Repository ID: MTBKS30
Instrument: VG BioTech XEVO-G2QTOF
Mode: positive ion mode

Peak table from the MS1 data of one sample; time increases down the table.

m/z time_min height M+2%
685.253 3.21 4.3e2 -
353.095 3.22 4.8e2 -
356.111 3.22 5.9e2 -
495.220 3.22 4.5e2 -
691.199 3.22 4.0e2 -
517.141 3.22 3.8e2 -
472.245 3.22 8.3e2 -
130.967 3.22 5.9e2 -
127.075 3.22 3.7e2 -
110.020 3.23 5.7e2 -
325.070 3.23 4.6e2 -
387.202 3.23 7.0e2 -
422.143 3.23 4.0e2 -
209.154 3.23 4.8e2 -
342.152 3.23 3.9e2 -
217.158 3.23 5.5e2 -
314.136 3.23 4.5e2 -
251.141 3.23 4.3e2 -
707.178 3.24 4.2e2 -
387.197 3.24 9.9e2 -
448.212 3.24 9.1e2 -
685.246 3.24 4.5e2 -
442.123 3.24 5.9e2 -
457.088 3.24 4.2e2 -
225.149 3.25 7.6e2 -
287.107 3.25 3.8e2 -
456.077 3.25 9.0e2 -
217.156 3.25 7.6e2 -
422.136 3.25 3.8e2 -
205.089 3.25 3.8e2 -
163.060 3.25 4.2e2 -
449.222 3.25 7.9e2 -
457.079 3.25 6.2e2 -
97.028 3.26 5.5e2 -
709.199 3.26 6.5e2 -
145.049 3.26 7.3e2 -
241.071 3.26 5.7e2 -
495.222 3.26 4.8e2 -
253.108 3.26 3.8e2 -
219.104 3.26 4.5e2 -
155.106 3.26 3.9e2 -
427.144 3.27 4.4e2 -
425.140 3.27 4.0e2 -
446.200 3.27 4.9e2 -
85.029 3.27 4.3e2 -
265.093 3.27 4.6e2 -
259.082 3.27 8.3e2 -
457.080 3.27 6.8e2 -
293.116 3.27 4.8e2 -
251.135 3.27 4.1e2 -
127.039 3.28 5.0e2 -
209.155 3.28 4.2e2 -
133.048 3.28 3.8e2 -
133.050 3.28 4.3e2 -
594.201 3.28 3.7e2 -
207.101 3.28 4.0e2 -
191.142 3.28 3.7e2 -
679.226 3.28 6.9e2 -
326.146 3.29 5.2e2 -
163.060 3.29 4.1e2 -
457.072 3.29 4.2e2 -
479.150 3.29 6.3e2 -
206.081 3.29 5.8e2 -
195.063 3.29 5.4e2 -
302.122 3.29 4.3e2 -
293.119 3.30 1.0e3 -
207.103 3.30 3.7e2 -
182.081 3.30 7.4e2 -
343.080 3.30 4.1e2 -
197.080 3.30 4.3e2 -
625.161 3.31 5.9e2 -
293.115 3.31 9.7e2 -
955.288 3.31 5.3e2 -
746.190 3.31 6.9e2 -
470.229 3.31 1.1e3 -
810.273 3.31 4.3e2 -
746.180 3.32 1.1e3 -
527.193 3.32 5.9e2 -
479.158 3.32 5.5e2 -
359.171 3.32 5.4e2 -
355.114 3.32 6.5e2 -
131.050 3.33 4.8e2 -
164.044 3.33 4.2e2 -
290.088 3.33 4.0e2 -
163.111 3.33 4.4e2 -
271.071 3.33 4.3e2 -
408.636 3.33 1.0e3 -
261.086 3.33 9.6e2 -
955.301 3.33 4.5e2 -
291.176 3.33 8.4e2 -
469.648 3.33 7.3e2 -
747.188 3.33 4.7e2 -
225.076 3.33 9.5e2 -
694.198 3.33 4.6e2 -
399.631 3.34 8.9e2 -
245.094 3.34 4.5e2 -
110.020 3.34 4.2e2 -
308.098 3.34 5.9e2 -
481.184 3.34 4.3e2 -
167.108 3.34 4.1e2 -
625.169 3.34 3.7e2 -
422.239 3.34 5.3e2 -
178.056 3.34 4.2e2 -
191.143 3.34 4.0e2 -
709.196 3.35 3.8e2 -
111.019 3.35 4.5e2 -
469.651 3.35 6.7e2 -
400.133 3.35 5.9e2 -
594.263 3.35 3.7e2 -
290.085 3.35 6.4e2 -
291.171 3.35 6.4e2 -
625.160 3.35 4.8e2 -
579.258 3.35 4.4e2 -
157.077 3.35 4.0e2 -
163.112 3.35 3.8e2 -
209.117 3.36 9.3e2 -
415.137 3.36 4.3e2 -
470.162 3.36 6.9e2 -
191.107 3.36 5.0e2 -
261.088 3.36 1.1e3 -
179.107 3.36 6.9e2 -
186.955 3.36 3.9e2 -
245.091 3.37 6.4e2 -
661.196 3.37 3.8e2 -
197.116 3.37 7.1e2 -
470.222 3.37 5.2e2 -
398.149 3.37 8.4e2 -
579.266 3.37 5.4e2 -
290.091 3.37 4.8e2 -
647.200 3.38 9.3e2 -
762.117 3.38 7.9e2 -
661.182 3.38 4.2e2 -
212.164 3.38 7.5e2 -
191.144 3.38 6.7e2 -
374.075 3.38 3.7e2 -
471.164 3.38 4.3e2 -
377.083 3.38 3.7e2 -
173.132 3.38 7.5e2 -
303.102 3.38 6.6e2 -
594.256 3.38 3.9e2 -
747.148 3.38 3.8e2 -
470.231 3.39 1.2e3 -
470.655 3.39 1.2e3 -
329.108 3.39 5.7e2 -
372.127 3.39 5.6e2 -
200.128 3.39 4.4e2 -
647.705 3.39 8.4e2 -
1116.205 3.39 6.4e2 -
371.114 3.39 4.1e2 -
760.110 3.39 4.1e2 -
394.064 3.39 6.6e2 -
559.114 3.39 1.2e3 -
139.040 3.39 7.3e2 -
707.178 3.39 5.3e2 -
408.014 3.39 4.2e2 -
551.124 3.39 4.2e2 -
399.153 3.39 3.7e2 -
145.028 3.39 8.8e2 -
139.037 3.39 6.9e2 -
167.143 3.39 5.0e2 -
210.158 3.39 4.5e2 -
760.093 3.40 7.1e2 -
210.155 3.40 4.7e2 -
470.226 3.40 1.0e3 -
395.063 3.40 4.8e2 -
157.050 3.40 9.4e2 -
165.045 3.40 8.5e2 -
559.615 3.40 6.2e2 -
763.123 3.40 5.8e2 -
200.131 3.40 4.2e2 -
337.093 3.40 3.8e2 -
175.061 3.40 8.1e2 -
129.055 3.40 5.0e2 -
111.045 3.40 4.2e2 -
392.048 3.40 4.1e2 -
647.209 3.40 8.2e2 -
646.198 3.40 4.6e2 -
191.147 3.41 3.9e2 -
762.124 3.41 6.6e2 -
462.146 3.41 4.3e2 -
245.089 3.41 4.2e2 -
492.151 3.41 4.1e2 -
288.016 3.41 3.8e2 -
401.163 3.41 3.8e2 -
471.152 3.41 5.5e2 -
408.009 3.41 4.4e2 -
339.111 3.41 4.3e2 -
655.202 3.41 9.3e2 -
470.661 3.41 7.1e2 -
731.188 3.41 5.2e2 -
408.019 3.42 3.8e2 -
655.704 3.42 6.4e2 -
391.040 3.42 1.1e3 -
955.309 3.43 5.8e2 21
393.067 3.43 5.8e2 -
470.655 3.43 6.1e2 -
307.096 3.43 1.0e3 -
385.122 3.43 4.5e2 -
469.144 3.43 5.8e2 -
956.289 3.43 4.7e2 -
479.651 3.43 4.0e2 -
341.140 3.44 5.9e2 -
955.296 3.44 7.8e2 -
440.122 3.44 4.9e2 -
955.275 3.44 4.6e2 -
470.230 3.44 4.1e2 -
355.108 3.45 7.4e2 -
330.174 3.45 7.0e2 -
353.089 3.45 6.1e2 -
469.153 3.45 3.9e2 -
451.159 3.45 8.5e2 -
211.130 3.45 7.2e2 -
137.095 3.45 5.0e2 -
480.153 3.45 4.9e2 -
369.189 3.45 1.1e3 -
430.227 3.45 5.6e2 -
136.120 3.45 4.5e2 -
226.155 3.46 9.7e2 -
388.145 3.46 5.0e2 -
440.113 3.46 7.3e2 -
123.117 3.46 7.2e2 -
171.117 3.46 5.3e2 -
145.101 3.46 5.0e2 -
827.324 3.46 3.9e2 -
226.153 3.46 1.1e3 -
611.161 3.46 8.5e2 -
85.064 3.46 5.3e2 -
165.091 3.46 5.2e2 -
136.123 3.46 4.3e2 -
774.406 3.47 5.5e2 -
441.113 3.47 4.4e2 -
211.133 3.47 7.9e2 -
137.097 3.47 7.4e2 -
409.183 3.47 5.6e2 -
826.311 3.47 4.3e2 -
607.764 3.47 4.1e2 -
151.148 3.47 9.9e2 -
150.099 3.47 5.6e2 -
251.146 3.47 3.9e2 -
325.071 3.47 7.9e2 -
441.121 3.47 4.5e2 -
421.148 3.47 8.1e2 -
426.161 3.47 7.8e2 -
355.100 3.47 6.0e2 -
389.211 3.47 4.7e2 -
669.237 3.47 3.8e2 -
121.101 3.48 7.4e2 -
295.098 3.48 4.9e2 -
400.219 3.48 6.8e2 -
191.141 3.48 6.2e2 -
388.141 3.48 5.2e2 -
956.304 3.48 4.5e2 -
773.403 3.48 7.6e2 -
151.075 3.48 5.2e2 -
130.049 3.48 4.0e2 -
421.139 3.48 5.6e2 29
325.077 3.48 6.9e2 -
307.094 3.48 4.6e2 -
355.104 3.48 6.3e2 -
773.387 3.48 5.9e2 -
535.148 3.49 4.2e2 -
107.085 3.49 4.8e2 -
173.133 3.49 3.9e2 -
227.165 3.49 4.7e2 -
668.247 3.50 5.8e2 -
131.085 3.50 5.6e2 -
459.706 3.50 6.7e2 -
233.084 3.50 1.0e3 -
191.144 3.50 5.7e2 -
709.201 3.50 5.1e2 -
499.198 3.50 4.9e2 -
596.175 3.50 4.3e2 -
622.264 3.50 4.0e2 -
355.111 3.51 5.3e2 -
499.191 3.51 5.1e2 -
371.141 3.51 6.3e2 -
669.242 3.51 5.3e2 -
470.161 3.52 3.8e2 -
209.148 3.52 5.1e2 -
360.175 3.53 4.0e2 -
355.100 3.53 5.5e2 -
470.153 3.53 5.2e2 -
177.056 3.53 5.1e2 -
233.088 3.53 4.7e2 -
209.155 3.54 4.2e2 -
164.041 3.54 4.4e2 -
207.061 3.55 4.2e2 -
237.187 3.55 9.8e2 -
207.068 3.55 4.3e2 -
337.095 3.56 5.2e2 -
627.172 3.56 6.3e2 -
173.132 3.56 5.9e2 -
337.091 3.56 4.7e2 -
998.355 3.56 5.5e2 -
636.242 3.56 5.9e2 -
237.189 3.56 5.9e2 -
620.249 3.56 4.0e2 -
709.199 3.56 3.9e2 -
636.253 3.57 6.9e2 -
207.069 3.57 4.6e2 -
130.966 3.57 5.2e2 -
177.054 3.58 6.5e2 -
627.182 3.58 5.8e2 -
355.097 3.58 3.9e2 -
165.127 3.58 3.8e2 -
636.242 3.59 5.0e2 -
355.095 3.59 4.1e2 -
265.106 3.59 1.0e3 -
165.130 3.59 4.3e2 -
207.066 3.59 7.5e2 -
606.275 3.60 1.0e3 -
177.055 3.60 6.7e2 -
109.101 3.60 4.0e2 -
235.095 3.60 3.8e2 -
130.965 3.60 3.7e2 -
419.166 3.60 6.2e2 -
781.240 3.61 4.0e2 -
289.085 3.62 9.4e2 -
271.074 3.62 5.5e2 -
209.153 3.62 4.4e2 -
186.958 3.62 4.1e2 -
155.107 3.62 8.8e2 -
130.967 3.62 5.1e2 -
183.137 3.62 4.3e2 -
373.129 3.62 3.9e2 -
667.212 3.63 6.5e2 -
624.272 3.63 4.2e2 -
191.143 3.63 7.6e2 -
207.064 3.63 5.2e2 -
182.981 3.63 3.9e2 -
183.139 3.64 4.1e2 -
668.217 3.64 6.6e2 -
391.079 3.64 3.9e2 -
934.275 3.64 7.0e2 -
648.218 3.64 6.7e2 -
391.087 3.64 5.4e2 -
175.152 3.64 4.0e2 -
449.108 3.65 7.8e2 -
373.072 3.65 7.3e2 -
189.126 3.67 5.3e2 -
624.283 3.67 1.1e3 -
178.056 3.67 7.4e2 -
207.066 3.67 6.0e2 -
355.104 3.67 6.0e2 -
111.019 3.67 4.8e2 -
307.129 3.67 5.1e2 -
935.240 3.67 4.3e2 -
649.210 3.67 4.5e2 -
387.205 3.67 3.8e2 -
110.020 3.68 5.2e2 -
240.165 3.68 4.6e2 -
183.139 3.68 5.2e2 -
626.174 3.68 3.8e2 -
636.247 3.68 1.1e3 -
183.136 3.68 5.3e2 -
624.275 3.68 9.4e2 -
934.266 3.69 1.0e3 -
225.149 3.69 5.8e2 -
694.219 3.69 4.4e2 -
624.299 3.69 5.6e2 -
625.138 3.69 5.1e2 -
434.195 3.69 5.1e2 -
407.081 3.69 3.8e2 -
355.109 3.70 3.8e2 -
515.234 3.70 3.8e2 -
465.097 3.70 1.1e3 -
626.167 3.70 4.9e2 -
387.201 3.70 8.8e2 -
455.134 3.70 5.2e2 -
434.212 3.70 4.1e2 -
189.128 3.71 9.2e2 -
611.163 3.71 4.0e2 -
178.058 3.71 5.6e2 -
209.152 3.71 5.4e2 -
537.228 3.71 4.6e2 -
432.266 3.71 4.4e2 -
209.117 3.71 3.8e2 -
515.229 3.71 6.0e2 -
202.123 3.71 5.7e2 -
455.139 3.71 3.9e2 -
519.201 3.72 8.9e2 -
611.154 3.72 5.0e2 -
425.159 3.72 5.8e2 -
373.072 3.72 5.6e2 -
391.089 3.72 4.1e2 -
189.125 3.72 9.7e2 -
934.260 3.72 7.8e2 -
664.241 3.72 6.2e2 -
665.185 3.72 3.8e2 -
665.224 3.72 6.5e2 -
624.274 3.72 5.9e2 -
189.129 3.72 1.0e3 -
625.169 3.72 5.9e2 -
515.220 3.72 4.0e2 -
688.266 3.72 3.8e2 -
111.019 3.73 4.6e2 -
705.210 3.73 3.8e2 -
391.079 3.73 1.1e3 -
163.042 3.73 8.4e2 -
465.096 3.73 7.6e2 -
